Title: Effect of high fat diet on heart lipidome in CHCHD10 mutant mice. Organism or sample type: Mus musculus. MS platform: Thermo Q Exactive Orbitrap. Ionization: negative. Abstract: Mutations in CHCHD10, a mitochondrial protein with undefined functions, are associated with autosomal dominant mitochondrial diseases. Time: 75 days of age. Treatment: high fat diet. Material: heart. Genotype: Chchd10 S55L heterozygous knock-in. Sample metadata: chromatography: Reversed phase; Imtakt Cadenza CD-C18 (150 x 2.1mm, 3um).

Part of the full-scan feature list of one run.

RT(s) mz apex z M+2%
364 832.281 6.6e4 - -
364 590.381 6.4e4 - -
364 703.295 5.4e4 - -
364 787.300 5.2e4 - -
365 618.318 4.2e5 1 11
365 702.322 4.0e5 1 11
365 556.318 3.8e5 - -
365 1087.695 3.0e5 1 -
365 299.259 2.2e5 1 -
365 650.308 2.0e5 - -
365 651.326 1.9e5 1 -
365 686.305 1.5e5 1 -
365 1155.682 1.3e5 - -
365 770.309 1.2e5 - -
365 719.313 1.1e5 1 -
365 764.292 1.0e5 - -
365 718.295 1.0e5 - -
365 714.277 8.3e4 - -
365 711.271 7.5e4 - -
365 712.278 6.4e4 - -
365 353.216 5.6e4 - -
365 860.550 5.6e4 - -
365 680.325 5.3e4 - -
367 506.325 5.7e5 1 -
367 696.305 1.7e5 - -
367 347.259 8.4e4 - -
368 1129.667 3.6e5 1 23
368 1078.669 1.6e5 1 -
368 1197.653 1.3e5 - -
368 1051.649 1.1e5 - -
368 1146.651 9.0e4 1 -
368 528.272 7.4e4 - -
368 1113.650 6.6e4 - -
369 1557.008 1.4e5 1 -
369 1187.612 9.6e4 1 -
369 820.517 8.0e4 - -
369 666.276 7.7e4 - -
370 1052.654 5.1e5 1 34
370 1530.994 4.3e5 1 40
370 532.298 3.9e5 1 -
370 1120.638 2.5e5 1 -
370 598.289 2.4e5 - -
370 1547.983 1.4e5 - -
370 1165.621 1.4e5 1 -
370 540.656 1.1e5 - -
370 1155.621 1.1e5 - -
370 654.311 9.9e4 - -
370 539.995 9.6e4 - -
370 727.264 8.9e4 - -
370 947.611 7.7e4 - -
370 955.615 7.4e4 - -
370 489.363 6.6e4 - -
371 624.291 4.4e5 - -
371 1465.969 3.6e5 - -
371 670.289 3.6e5 1 -
371 625.310 3.4e5 1 -
371 1171.639 2.8e5 1 -
371 1025.634 2.4e5 1 48
371 688.261 2.0e5 1 40
371 1087.635 2.0e5 1 -
371 685.254 2.0e5 - -
371 738.277 1.9e5 1 -
371 1119.627 1.8e5 - -
371 584.358 1.5e5 - -
371 686.260 1.4e5 - -
371 1598.980 1.3e5 - -
371 1093.622 1.2e5 1 -
371 681.410 1.1e5 - -
371 523.304 1.1e5 - -
371 255.232 1.1e5 - -
371 754.249 9.8e4 - -
371 834.533 9.3e4 1 -
371 1135.584 9.2e4 - -
371 710.246 8.2e4 - -
371 806.264 8.1e4 - -
371 640.256 8.1e4 - -
371 708.244 7.1e4 - -
371 677.280 6.9e4 - -
371 1233.605 6.8e4 - -
371 628.347 6.2e4 - -
372 660.290 3.1e5 1 -
372 692.280 2.3e5 - -
372 744.293 1.3e5 1 -
372 693.296 1.1e5 - -
372 728.277 1.0e5 - -
372 753.243 9.1e4 - -
372 1023.642 8.6e4 - -
372 456.311 6.5e4 - -
372 760.267 6.3e4 - -
372 641.283 6.1e4 - -
372 761.282 5.7e4 - -
372 1065.994 5.4e4 - -
374 325.275 2.0e5 - -
374 600.287 9.4e4 - -
374 619.340 4.9e4 - -
375 269.212 4.2e5 1 -
375 215.010 2.3e5 - -
375 1120.695 7.9e4 - -
375 351.221 6.1e4 - -
376 1136.710 2.8e5 1 -
